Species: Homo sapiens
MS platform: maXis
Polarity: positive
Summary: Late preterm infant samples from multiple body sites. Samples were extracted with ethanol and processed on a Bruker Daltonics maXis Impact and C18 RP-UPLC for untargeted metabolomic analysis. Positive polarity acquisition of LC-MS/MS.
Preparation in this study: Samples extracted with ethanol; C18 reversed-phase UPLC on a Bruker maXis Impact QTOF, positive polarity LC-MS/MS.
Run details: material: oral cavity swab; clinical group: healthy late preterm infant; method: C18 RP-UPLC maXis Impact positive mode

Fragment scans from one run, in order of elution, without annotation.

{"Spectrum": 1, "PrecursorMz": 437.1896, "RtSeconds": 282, "mass_to_charge": [95.090, 117.073, 125.099, 131.088, 149.064, 175.116, 187.116, 197.018, 215.027, 291.199, 317.145, 319.160, 347.224, 377.167, 377.239, 378.179, 417.271, 418.273, 434.240, 435.254, 435.283, 437.189], "intensity": [31, 61, 35, 32, 38, 43, 35, 31, 32, 38, 61, 47, 38, 193, 39, 40, 100, 38, 42, 512, 1000, 208]}

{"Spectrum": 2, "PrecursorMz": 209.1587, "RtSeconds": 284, "mass_to_charge": [77.042, 85.069, 91.057, 95.053, 105.037, 105.073, 106.041, 107.087, 109.031, 133.105, 149.064, 149.136, 150.066], "intensity": [89, 21, 42, 121, 1000, 60, 36, 20, 21, 44, 609, 20, 44]}

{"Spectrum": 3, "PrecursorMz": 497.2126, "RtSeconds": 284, "mass_to_charge": [95.052, 117.074, 123.084, 133.104, 175.115, 215.028, 257.123, 259.101, 260.104, 261.116, 262.119, 263.127, 267.162, 285.074, 317.141, 377.165, 378.172, 437.191, 438.195, 495.264, 495.334, 497.213], "intensity": [11, 33, 12, 12, 33, 19, 21, 62, 16, 1000, 103, 15, 14, 12, 29, 45, 15, 107, 23, 18, 16, 86]}

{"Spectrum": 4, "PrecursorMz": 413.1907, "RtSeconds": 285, "mass_to_charge": [89.061, 95.052, 105.036, 106.039, 109.070, 113.063, 115.042, 117.072, 125.098, 133.104, 149.063, 150.068, 157.107, 159.069, 165.094, 167.113, 175.116, 193.091, 215.028, 235.140, 247.123, 410.271], "intensity": [32, 21, 140, 18, 20, 71, 37, 17, 22, 17, 1000, 114, 19, 27, 14, 17, 19, 28, 14, 13, 34, 14]}

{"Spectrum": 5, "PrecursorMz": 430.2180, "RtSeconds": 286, "mass_to_charge": [89.061, 95.051, 105.036, 109.068, 113.062, 115.042, 123.083, 125.100, 131.088, 133.105, 149.064, 149.097, 150.066, 151.072, 159.071, 175.115, 193.092, 227.134, 235.139, 236.135, 247.125, 351.152], "intensity": [31, 19, 145, 16, 30, 35, 19, 23, 16, 28, 1000, 15, 83, 17, 39, 106, 58, 18, 141, 15, 30, 17]}

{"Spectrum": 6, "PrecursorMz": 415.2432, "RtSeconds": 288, "mass_to_charge": [79.058, 83.089, 97.104, 105.036, 107.088, 125.099, 126.104, 133.103, 135.083, 137.101, 143.113, 149.063, 153.095, 171.105, 189.117, 190.119, 227.134, 245.074, 259.102, 261.114, 397.230, 415.242], "intensity": [73, 181, 650, 58, 285, 1000, 103, 55, 104, 54, 89, 53, 99, 304, 472, 53, 389, 68, 117, 237, 70, 352]}

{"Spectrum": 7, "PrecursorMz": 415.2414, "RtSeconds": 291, "mass_to_charge": [79.058, 83.088, 93.072, 97.104, 101.099, 107.089, 125.099, 126.103, 135.085, 137.099, 143.110, 153.095, 171.105, 175.117, 189.117, 190.119, 227.133, 228.135, 235.138, 261.117, 397.234, 415.244], "intensity": [62, 155, 40, 489, 54, 169, 1000, 110, 84, 53, 75, 100, 354, 64, 518, 59, 604, 78, 59, 102, 78, 362]}

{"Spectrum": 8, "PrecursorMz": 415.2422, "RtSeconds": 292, "mass_to_charge": [79.058, 81.072, 83.052, 83.088, 97.104, 98.106, 107.089, 125.099, 126.102, 133.103, 135.084, 143.111, 149.101, 153.095, 171.105, 175.116, 189.116, 227.133, 228.138, 261.116, 397.228, 415.241], "intensity": [76, 71, 52, 205, 648, 47, 289, 1000, 130, 47, 135, 76, 40, 126, 328, 57, 477, 586, 71, 76, 51, 312]}

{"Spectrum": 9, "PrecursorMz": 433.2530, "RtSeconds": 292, "mass_to_charge": [83.089, 97.104, 98.108, 107.089, 109.104, 125.099, 126.103, 135.084, 143.110, 153.094, 171.106, 172.109, 189.117, 190.119, 227.133, 228.137, 245.144, 246.148, 397.232, 398.233, 415.242, 416.247], "intensity": [58, 224, 17, 98, 19, 515, 48, 57, 44, 71, 253, 20, 432, 36, 1000, 124, 464, 55, 97, 21, 148, 38]}

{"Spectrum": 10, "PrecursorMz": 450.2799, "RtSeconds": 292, "mass_to_charge": [97.104, 107.088, 125.099, 135.084, 153.096, 171.105, 189.117, 190.119, 227.133, 228.138, 245.144, 246.148, 249.156, 263.088, 397.233, 398.237, 415.242, 416.247, 447.248, 447.282, 448.245, 448.286], "intensity": [198, 57, 516, 70, 55, 155, 431, 51, 1000, 197, 519, 69, 50, 57, 155, 50, 252, 66, 95, 96, 60, 69]}

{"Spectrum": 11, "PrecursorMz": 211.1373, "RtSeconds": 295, "mass_to_charge": [67.057, 77.042, 79.057, 83.052, 91.056, 93.071, 95.052, 95.089, 105.037, 105.073, 106.039, 106.075, 107.050, 107.088, 109.070, 119.089, 131.090, 135.082, 139.017, 149.029, 149.063, 150.067], "intensity": [25, 78, 28, 34, 43, 23, 137, 25, 1000, 24, 61, 15, 17, 34, 14, 20, 20, 15, 21, 18, 462, 53]}

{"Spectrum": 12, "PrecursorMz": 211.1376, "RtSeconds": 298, "mass_to_charge": [77.042, 79.056, 81.036, 82.993, 83.051, 91.056, 95.052, 95.087, 97.067, 105.037, 105.073, 106.038, 107.051, 107.089, 119.090, 135.125, 147.121, 149.063, 150.065, 151.113, 197.016], "intensity": [53, 14, 28, 25, 15, 37, 155, 14, 15, 1000, 50, 71, 15, 23, 15, 12, 14, 393, 47, 16, 12]}

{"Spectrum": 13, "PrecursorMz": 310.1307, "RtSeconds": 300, "mass_to_charge": [71.016, 81.073, 86.993, 93.074, 95.089, 100.024, 105.036, 109.104, 116.019, 117.022, 118.035, 119.038, 133.105, 151.117, 166.960, 167.962, 168.956, 179.991, 184.971, 198.002, 205.126, 222.190], "intensity": [107, 12, 25, 11, 11, 106, 13, 14, 281, 12, 202, 15, 12, 13, 1000, 32, 42, 20, 76, 12, 30, 12]}

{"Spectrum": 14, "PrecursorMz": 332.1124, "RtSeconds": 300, "mass_to_charge": [69.073, 95.088, 105.036, 109.068, 109.104, 120.968, 139.116, 140.017, 141.021, 142.015, 149.063, 150.065, 151.115, 157.126, 165.134, 173.118, 177.033, 178.035, 195.041, 215.028, 294.219, 332.110], "intensity": [39, 40, 263, 48, 64, 40, 62, 1000, 78, 35, 717, 87, 54, 78, 38, 35, 815, 38, 39, 67, 59, 131]}

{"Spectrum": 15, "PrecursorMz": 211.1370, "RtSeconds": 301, "mass_to_charge": [77.042, 79.058, 91.057, 93.073, 95.052, 105.037, 106.040, 133.104, 149.006, 149.063, 150.067], "intensity": [74, 19, 24, 20, 128, 1000, 51, 24, 14, 380, 23]}

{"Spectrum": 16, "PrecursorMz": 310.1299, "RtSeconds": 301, "mass_to_charge": [71.015, 81.073, 86.993, 91.057, 93.072, 100.024, 105.034, 107.089, 116.019, 117.021, 118.034, 119.037, 135.121, 137.100, 150.987, 165.094, 166.960, 167.962, 168.958, 184.969, 195.103, 293.240], "intensity": [129, 12, 45, 12, 18, 118, 15, 14, 337, 14, 231, 19, 18, 18, 13, 19, 1000, 36, 38, 73, 12, 14]}

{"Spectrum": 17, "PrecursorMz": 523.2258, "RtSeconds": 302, "mass_to_charge": [125.100, 133.104, 143.092, 145.106, 149.063, 153.094, 163.080, 163.115, 189.134, 215.028, 261.115, 267.166, 283.136, 295.091, 313.101, 331.068, 343.159, 403.182, 463.206, 520.311, 521.353, 523.226], "intensity": [115, 97, 72, 87, 72, 128, 225, 101, 68, 94, 142, 81, 90, 97, 100, 98, 73, 106, 339, 190, 1000, 339]}

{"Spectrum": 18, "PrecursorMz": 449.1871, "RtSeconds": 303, "mass_to_charge": [121.104, 125.099, 139.116, 149.062, 171.104, 189.115, 193.123, 203.130, 215.028, 227.134, 233.082, 241.149, 245.144, 257.104, 259.156, 261.114, 333.100, 334.105, 429.261, 447.246, 447.280, 449.187], "intensity": [13, 35, 27, 16, 16, 18, 15, 19, 11, 15, 23, 26, 26, 11, 28, 11, 267, 49, 11, 30, 38, 1000]}

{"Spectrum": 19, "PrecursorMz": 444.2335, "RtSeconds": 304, "mass_to_charge": [105.036, 117.071, 119.087, 123.082, 125.097, 133.067, 133.103, 135.121, 139.115, 145.050, 145.104, 149.063, 150.066, 159.069, 159.122, 163.080, 163.115, 181.127, 217.147, 227.131, 233.083, 333.097], "intensity": [170, 46, 84, 47, 57, 65, 56, 104, 52, 52, 72, 1000, 91, 76, 66, 186, 197, 59, 166, 170, 170, 68]}

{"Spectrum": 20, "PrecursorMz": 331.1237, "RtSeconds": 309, "mass_to_charge": [93.073, 95.051, 105.036, 106.039, 111.048, 113.063, 121.031, 121.104, 122.034, 149.063, 150.066, 151.067, 165.057, 166.062, 167.063], "intensity": [10, 14, 255, 29, 14, 35, 995, 11, 99, 816, 88, 16, 1000, 95, 14]}

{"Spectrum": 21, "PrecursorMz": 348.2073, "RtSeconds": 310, "mass_to_charge": [105.037, 107.088, 109.069, 109.103, 113.062, 114.066, 121.030, 135.083, 149.064, 149.100, 151.080, 155.110, 157.106, 161.100, 163.032, 165.059, 165.094, 166.064, 208.135, 215.026, 242.242, 251.129], "intensity": [165, 74, 57, 122, 1000, 68, 104, 54, 237, 65, 60, 69, 54, 79, 73, 203, 70, 68, 53, 69, 63, 53]}

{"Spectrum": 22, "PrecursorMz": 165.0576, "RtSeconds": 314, "mass_to_charge": [65.039, 77.040, 84.962, 95.052, 96.049, 98.980, 105.015, 105.037, 106.040, 111.046, 114.041, 121.032, 122.036, 123.047, 165.057], "intensity": [54, 185, 114, 368, 47, 47, 48, 727, 84, 294, 57, 1000, 58, 65, 176]}

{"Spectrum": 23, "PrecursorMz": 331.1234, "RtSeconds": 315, "mass_to_charge": [81.073, 91.057, 95.051, 95.087, 105.035, 106.039, 107.088, 109.103, 111.047, 121.031, 121.104, 125.062, 135.120, 139.116, 149.063, 149.099, 150.065, 165.058, 166.062, 167.064, 177.165, 209.121], "intensity": [14, 19, 17, 32, 376, 28, 18, 16, 15, 387, 25, 20, 27, 17, 1000, 14, 105, 812, 81, 20, 19, 32]}

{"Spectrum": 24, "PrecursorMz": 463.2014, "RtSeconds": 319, "mass_to_charge": [105.036, 109.103, 121.105, 125.100, 131.090, 133.071, 145.105, 147.121, 149.061, 153.095, 157.091, 163.116, 235.089, 249.148, 261.112, 265.147, 283.029, 321.173, 341.160, 347.116, 461.260, 463.202], "intensity": [20, 13, 15, 27, 17, 14, 18, 13, 24, 14, 13, 13, 13, 13, 14, 17, 15, 18, 14, 119, 86, 1000]}

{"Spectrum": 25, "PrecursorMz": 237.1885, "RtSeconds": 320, "mass_to_charge": [77.042, 79.057, 81.072, 91.057, 93.072, 95.051, 99.084, 105.036, 105.073, 106.040, 107.087, 109.066, 109.104, 119.088, 123.046, 123.119, 127.114, 133.104, 145.105, 147.120, 151.115, 163.078], "intensity": [33, 36, 82, 26, 51, 38, 21, 1000, 86, 57, 53, 59, 40, 39, 25, 28, 42, 138, 42, 25, 99, 200]}

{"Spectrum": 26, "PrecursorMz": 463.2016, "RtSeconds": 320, "mass_to_charge": [105.036, 125.098, 133.101, 149.062, 150.064, 159.121, 163.078, 233.083, 234.087, 235.101, 261.110, 267.160, 271.123, 275.131, 347.116, 348.120, 349.120, 460.277, 460.316, 461.260, 461.286, 463.201], "intensity": [17, 12, 9, 19, 9, 8, 9, 33, 9, 9, 8, 8, 10, 7, 209, 35, 9, 7, 7, 29, 28, 1000]}

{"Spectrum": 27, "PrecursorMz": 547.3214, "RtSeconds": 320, "mass_to_charge": [125.099, 171.105, 189.115, 199.100, 213.116, 227.132, 233.081, 245.142, 257.085, 261.114, 269.142, 277.181, 291.124, 319.090, 337.112, 338.116, 341.199, 359.217, 387.214, 511.296, 545.283, 545.356], "intensity": [664, 400, 658, 190, 254, 972, 324, 706, 313, 577, 243, 448, 205, 210, 493, 192, 205, 258, 221, 273, 366, 1000]}

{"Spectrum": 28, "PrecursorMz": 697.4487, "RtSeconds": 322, "mass_to_charge": [70.068, 112.089, 113.092, 135.081, 149.062, 166.098, 227.131, 261.115, 365.144, 415.217, 415.259, 416.264, 423.258, 586.365, 587.373, 593.346, 680.420, 681.433, 694.410, 695.368, 695.444, 697.450], "intensity": [355, 708, 74, 22, 28, 19, 59, 20, 19, 25, 20, 20, 42, 105, 57, 23, 91, 50, 23, 48, 39, 1000]}

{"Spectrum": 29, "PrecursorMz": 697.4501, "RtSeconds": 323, "mass_to_charge": [70.068, 112.089, 125.101, 149.097, 151.076, 184.075, 227.130, 357.217, 371.208, 385.192, 415.242, 423.248, 431.236, 453.245, 586.369, 587.373, 680.424, 694.398, 694.431, 695.323, 695.432, 697.450], "intensity": [467, 988, 54, 60, 49, 41, 79, 52, 47, 39, 43, 41, 42, 46, 153, 46, 129, 52, 62, 97, 119, 1000]}

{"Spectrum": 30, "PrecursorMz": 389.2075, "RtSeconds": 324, "mass_to_charge": [114.010, 126.010, 140.007, 149.013, 154.005, 163.010, 182.037, 190.990, 191.041, 209.000, 210.069, 219.058, 237.068, 238.100, 247.053, 265.063, 288.990, 303.116, 307.001, 321.126, 345.054, 363.066], "intensity": [185, 184, 1000, 304, 977, 784, 528, 216, 242, 307, 338, 648, 676, 211, 217, 601, 238, 214, 413, 628, 178, 295]}

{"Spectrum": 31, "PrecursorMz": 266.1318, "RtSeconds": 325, "mass_to_charge": [89.025, 110.977, 114.010, 126.009, 126.972, 128.988, 131.040, 140.007, 144.983, 146.999, 149.051, 162.995, 165.010, 167.063, 181.004, 190.989, 201.046, 207.057, 209.000, 219.057, 221.071, 237.068], "intensity": [118, 179, 280, 128, 191, 250, 167, 264, 256, 180, 241, 235, 128, 240, 123, 269, 335, 122, 309, 1000, 119, 939]}

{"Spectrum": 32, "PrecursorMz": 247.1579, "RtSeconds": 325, "mass_to_charge": [71.015, 89.025, 99.010, 105.036, 117.020, 128.991, 135.031, 145.088, 147.000, 149.050, 155.076, 162.997, 167.063, 179.005, 197.016, 201.047, 215.026, 216.024, 219.055], "intensity": [333, 1000, 331, 49, 75, 81, 46, 33, 50, 33, 33, 48, 37, 53, 99, 44, 134, 35, 70]}

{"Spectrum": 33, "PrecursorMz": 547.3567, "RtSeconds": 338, "mass_to_charge": [97.103, 125.097, 127.114, 171.105, 189.115, 193.125, 211.134, 217.146, 227.131, 233.081, 261.110, 293.212, 337.108, 338.114, 359.246, 387.245, 431.279, 433.298, 491.340, 544.347, 545.277, 545.351], "intensity": [103, 231, 83, 136, 152, 141, 104, 141, 129, 166, 133, 159, 483, 82, 121, 215, 268, 211, 91, 109, 228, 1000]}

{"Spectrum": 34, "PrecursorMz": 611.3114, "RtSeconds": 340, "mass_to_charge": [109.104, 123.040, 125.097, 149.063, 209.118, 211.096, 217.051, 218.053, 227.126, 257.082, 261.111, 267.160, 301.097, 369.100, 423.206, 423.237, 451.246, 609.247, 609.281, 609.336, 609.369, 611.317], "intensity": [88, 89, 169, 213, 109, 124, 266, 103, 113, 95, 213, 138, 103, 176, 185, 187, 96, 104, 105, 228, 185, 1000]}

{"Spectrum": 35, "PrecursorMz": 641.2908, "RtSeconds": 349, "mass_to_charge": [125.096, 189.114, 227.062, 227.129, 228.134, 245.072, 263.081, 264.086, 285.103, 301.098, 319.106, 337.108, 397.156, 415.167, 453.183, 454.187, 455.188, 457.178, 471.194, 472.198, 639.342, 641.291], "intensity": [46, 51, 34, 653, 73, 102, 259, 28, 27, 99, 36, 52, 42, 122, 803, 188, 54, 29, 405, 97, 65, 1000]}

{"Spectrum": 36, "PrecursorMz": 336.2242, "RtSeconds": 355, "mass_to_charge": [89.026, 97.067, 105.035, 107.085, 121.101, 125.098, 133.026, 149.060, 150.988, 167.106, 185.095, 203.108, 263.082, 276.232, 294.244, 336.223], "intensity": [410, 185, 234, 185, 185, 187, 251, 279, 262, 227, 239, 492, 230, 223, 850, 1000]}

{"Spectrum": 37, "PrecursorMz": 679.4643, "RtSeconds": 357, "mass_to_charge": [99.083, 107.087, 125.097, 133.085, 163.078, 184.076, 211.095, 227.130, 335.216, 337.108, 363.120, 365.138, 365.233, 369.196, 416.244, 491.223, 676.402, 676.495, 677.321, 677.391, 677.447, 679.465], "intensity": [6, 6, 9, 6, 7, 21, 7, 26, 20, 12, 6, 26, 11, 7, 7, 17, 10, 7, 12, 12, 25, 1000]}

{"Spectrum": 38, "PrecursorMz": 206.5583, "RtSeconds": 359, "mass_to_charge": [77.039, 78.044, 95.050, 105.036, 106.039, 147.081, 148.991, 150.985, 151.079, 151.987, 160.992, 164.962, 168.995, 179.002, 187.010, 194.131, 197.013], "intensity": [96, 41, 301, 1000, 117, 51, 50, 211, 66, 47, 63, 40, 160, 281, 40, 44, 448]}

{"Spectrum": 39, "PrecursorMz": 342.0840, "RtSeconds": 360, "mass_to_charge": [77.041, 95.050, 105.035, 106.038, 149.061, 150.064, 150.985, 168.995, 177.000, 194.975, 195.011, 210.990, 212.985, 220.990, 230.996, 239.001, 240.002, 257.011, 265.015, 283.028, 284.029, 285.026], "intensity": [38, 58, 1000, 79, 679, 62, 209, 86, 46, 49, 116, 19, 185, 31, 62, 206, 26, 33, 50, 238, 29, 19]}

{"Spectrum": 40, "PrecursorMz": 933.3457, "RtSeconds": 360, "mass_to_charge": [451.039, 469.049, 470.052, 619.228, 620.232, 621.230, 622.231, 623.222, 637.239, 638.242, 639.240], "intensity": [15, 85, 17, 1000, 351, 107, 20, 15, 110, 38, 12]}

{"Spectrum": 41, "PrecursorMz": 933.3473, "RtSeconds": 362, "mass_to_charge": [451.041, 469.049, 470.052, 619.228, 620.232, 621.231, 622.231, 623.223, 637.239, 638.242, 639.241, 660.255], "intensity": [20, 93, 16, 1000, 341, 107, 23, 13, 107, 37, 13, 13]}

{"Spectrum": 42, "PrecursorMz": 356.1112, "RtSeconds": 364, "mass_to_charge": [95.051, 105.035, 106.037, 149.061, 150.064, 160.991, 179.003, 181.038, 197.013, 215.023, 267.054, 285.067, 311.080, 312.087], "intensity": [16, 448, 18, 1000, 42, 14, 35, 13, 52, 103, 23, 30, 42, 11]}

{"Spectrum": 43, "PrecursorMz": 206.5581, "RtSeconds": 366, "mass_to_charge": [77.041, 95.051, 105.035, 106.037, 116.999, 150.984, 160.993, 168.996, 169.994, 179.003, 184.001, 197.013], "intensity": [197, 194, 1000, 83, 48, 285, 113, 109, 43, 242, 44, 561]}

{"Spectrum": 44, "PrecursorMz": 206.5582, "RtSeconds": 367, "mass_to_charge": [77.039, 95.051, 105.035, 106.039, 106.068, 117.001, 150.984, 160.992, 168.995, 169.997, 179.003, 197.014, 198.017], "intensity": [167, 187, 1000, 122, 75, 89, 514, 169, 158, 65, 435, 385, 63]}

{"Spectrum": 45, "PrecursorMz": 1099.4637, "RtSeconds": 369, "mass_to_charge": [357.216, 417.244, 418.249, 477.267, 537.284, 538.293, 598.309, 599.315, 658.341, 799.364, 859.384, 919.402, 920.404, 979.417, 980.419, 981.429, 1039.442, 1040.445, 1041.442, 1042.451, 1099.465], "intensity": [8, 9, 7, 14, 13, 6, 8, 7, 5, 8, 9, 10, 6, 31, 15, 9, 131, 60, 24, 7, 1000]}

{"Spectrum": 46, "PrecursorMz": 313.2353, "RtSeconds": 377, "mass_to_charge": [105.034, 106.037, 149.060, 150.063, 174.992, 193.001, 197.012, 215.025, 249.065, 267.074, 285.063, 293.212, 313.236], "intensity": [427, 20, 1000, 74, 17, 20, 15, 20, 30, 10, 11, 44, 172]}

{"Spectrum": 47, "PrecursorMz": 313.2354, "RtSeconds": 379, "mass_to_charge": [95.050, 105.034, 106.036, 149.060, 150.063, 174.991, 193.002, 197.013, 215.022, 249.064, 293.211, 294.217, 313.235], "intensity": [11, 371, 13, 1000, 58, 12, 13, 11, 12, 21, 102, 19, 210]}

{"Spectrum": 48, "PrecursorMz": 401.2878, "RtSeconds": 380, "mass_to_charge": [105.034, 133.971, 147.046, 149.060, 163.074, 215.022, 271.072, 289.080, 345.142, 346.145, 399.304, 401.288], "intensity": [16, 6, 8, 22, 6, 14, 11, 9, 41, 6, 5, 1000]}

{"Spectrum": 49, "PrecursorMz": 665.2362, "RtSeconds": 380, "mass_to_charge": [335.126, 337.105, 338.109, 339.113, 351.121, 352.124, 353.129], "intensity": [21, 582, 101, 14, 1000, 199, 27]}

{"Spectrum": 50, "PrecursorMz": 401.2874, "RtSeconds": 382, "mass_to_charge": [105.034, 119.049, 121.102, 133.969, 149.058, 155.072, 156.080, 163.076, 204.044, 215.024, 267.054, 271.070, 272.070, 289.080, 345.143, 346.146, 399.182, 401.288], "intensity": [16, 6, 6, 7, 20, 7, 13, 8, 6, 9, 7, 14, 6, 18, 96, 15, 9, 1000]}

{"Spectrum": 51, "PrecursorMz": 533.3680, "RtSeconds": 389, "mass_to_charge": [103.038, 105.033, 107.087, 125.097, 133.086, 145.099, 149.060, 150.063, 189.113, 191.104, 193.086, 227.127, 245.072, 245.142, 343.214, 389.269, 415.282, 433.254, 530.354, 531.298, 531.364, 533.369], "intensity": [17, 12, 14, 19, 16, 11, 155, 25, 21, 12, 12, 27, 12, 13, 20, 14, 13, 11, 27, 35, 288, 1000]}

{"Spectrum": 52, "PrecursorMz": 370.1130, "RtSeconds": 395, "mass_to_charge": [77.040, 95.049, 105.034, 106.037, 130.979, 148.990, 150.984, 163.075, 164.078, 168.994, 191.014, 209.025, 210.028, 212.984, 230.994, 235.004, 253.015, 254.017, 262.995, 311.056, 317.009, 357.039], "intensity": [28, 45, 1000, 69, 25, 25, 67, 440, 44, 37, 39, 118, 17, 55, 21, 32, 206, 25, 24, 18, 16, 38]}

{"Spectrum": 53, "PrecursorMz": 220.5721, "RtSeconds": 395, "mass_to_charge": [77.040, 81.034, 95.049, 105.034, 117.000, 126.984, 132.973, 148.989, 150.984, 151.986, 160.990, 168.994, 169.997, 179.001, 182.975, 191.014, 197.012, 198.016, 209.023, 212.985, 215.022, 216.025], "intensity": [172, 43, 229, 979, 44, 52, 98, 139, 1000, 109, 88, 536, 53, 348, 52, 51, 668, 55, 127, 103, 987, 52]}

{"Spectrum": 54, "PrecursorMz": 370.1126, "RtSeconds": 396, "mass_to_charge": [77.040, 95.050, 105.034, 106.037, 130.979, 148.989, 150.985, 163.075, 164.079, 168.995, 191.015, 194.974, 209.025, 212.984, 230.995, 235.004, 251.016, 253.014, 254.016, 262.996, 311.056, 357.040], "intensity": [29, 51, 1000, 67, 24, 30, 59, 397, 41, 40, 31, 14, 98, 52, 19, 19, 14, 143, 19, 15, 15, 27]}

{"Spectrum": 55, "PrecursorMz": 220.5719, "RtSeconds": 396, "mass_to_charge": [77.040, 95.050, 105.035, 106.040, 126.984, 130.980, 132.974, 148.988, 150.984, 151.987, 160.990, 164.968, 168.994, 169.997, 178.974, 179.002, 196.970, 197.011, 209.025, 212.983, 215.021, 216.025], "intensity": [142, 245, 1000, 90, 37, 57, 85, 118, 732, 105, 183, 43, 393, 41, 42, 198, 43, 498, 99, 100, 917, 77]}

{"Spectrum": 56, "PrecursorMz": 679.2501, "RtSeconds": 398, "mass_to_charge": [133.084, 335.219, 337.104, 338.106, 339.109, 365.135, 366.138, 367.144, 676.400, 676.903, 677.403], "intensity": [16, 21, 1000, 220, 28, 655, 132, 22, 163, 106, 53]}

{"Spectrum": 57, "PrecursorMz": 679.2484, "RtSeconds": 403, "mass_to_charge": [105.034, 163.075, 183.081, 184.073, 227.128, 319.194, 335.158, 335.216, 337.103, 337.203, 338.104, 338.208, 355.214, 356.219, 365.135, 366.137, 367.141, 373.218, 661.333, 676.395, 676.901, 677.412], "intensity": [37, 134, 25, 62, 23, 30, 24, 53, 537, 206, 107, 46, 94, 22, 1000, 237, 31, 23, 24, 73, 61, 36]}

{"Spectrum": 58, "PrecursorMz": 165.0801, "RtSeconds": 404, "mass_to_charge": [77.040, 78.043, 95.049, 96.053, 105.035, 106.038, 163.075], "intensity": [253, 22, 322, 35, 1000, 146, 18]}

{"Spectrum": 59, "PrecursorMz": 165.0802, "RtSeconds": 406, "mass_to_charge": [77.039, 78.043, 95.049, 96.053, 105.035, 106.038, 163.075], "intensity": [241, 21, 353, 40, 1000, 139, 15]}

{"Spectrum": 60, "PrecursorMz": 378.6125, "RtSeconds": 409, "mass_to_charge": [95.049, 105.033, 106.037, 119.087, 163.075, 164.074, 167.983, 181.967, 193.965, 211.976, 212.979, 226.006, 229.985, 230.992, 241.989, 244.015, 257.999, 272.011, 276.003, 316.000, 334.013, 335.015], "intensity": [73, 1000, 109, 32, 452, 61, 95, 38, 29, 114, 40, 47, 252, 75, 38, 107, 45, 90, 44, 158, 112, 31]}

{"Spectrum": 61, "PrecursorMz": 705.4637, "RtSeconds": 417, "mass_to_charge": [87.047, 89.062, 102.071, 121.068, 124.084, 133.089, 144.081, 146.098, 147.084, 155.104, 165.095, 166.095, 177.117, 221.143, 247.211, 291.238, 407.212, 451.241, 495.268, 702.432, 702.934, 703.436], "intensity": [118, 539, 189, 323, 201, 1000, 167, 129, 154, 120, 202, 134, 469, 115, 581, 411, 127, 121, 104, 609, 452, 271]}

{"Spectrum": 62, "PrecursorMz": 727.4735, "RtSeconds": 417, "mass_to_charge": [89.063, 102.071, 121.068, 124.084, 133.089, 144.081, 146.098, 147.084, 165.095, 166.094, 177.116, 221.144, 247.212, 248.215, 291.239, 407.213, 451.240, 495.269, 724.444, 724.947, 725.451, 725.954], "intensity": [549, 159, 277, 201, 1000, 204, 119, 143, 192, 207, 532, 118, 578, 109, 449, 162, 185, 139, 714, 604, 324, 116]}

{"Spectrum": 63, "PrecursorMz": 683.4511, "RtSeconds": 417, "mass_to_charge": [87.047, 89.063, 102.071, 121.068, 124.084, 133.089, 144.080, 146.098, 147.084, 155.103, 165.095, 166.095, 177.117, 221.143, 247.211, 248.215, 291.238, 407.215, 451.241, 680.417, 680.920, 681.423], "intensity": [106, 509, 198, 346, 236, 1000, 164, 128, 155, 147, 215, 138, 460, 107, 623, 114, 435, 119, 146, 770, 545, 298]}
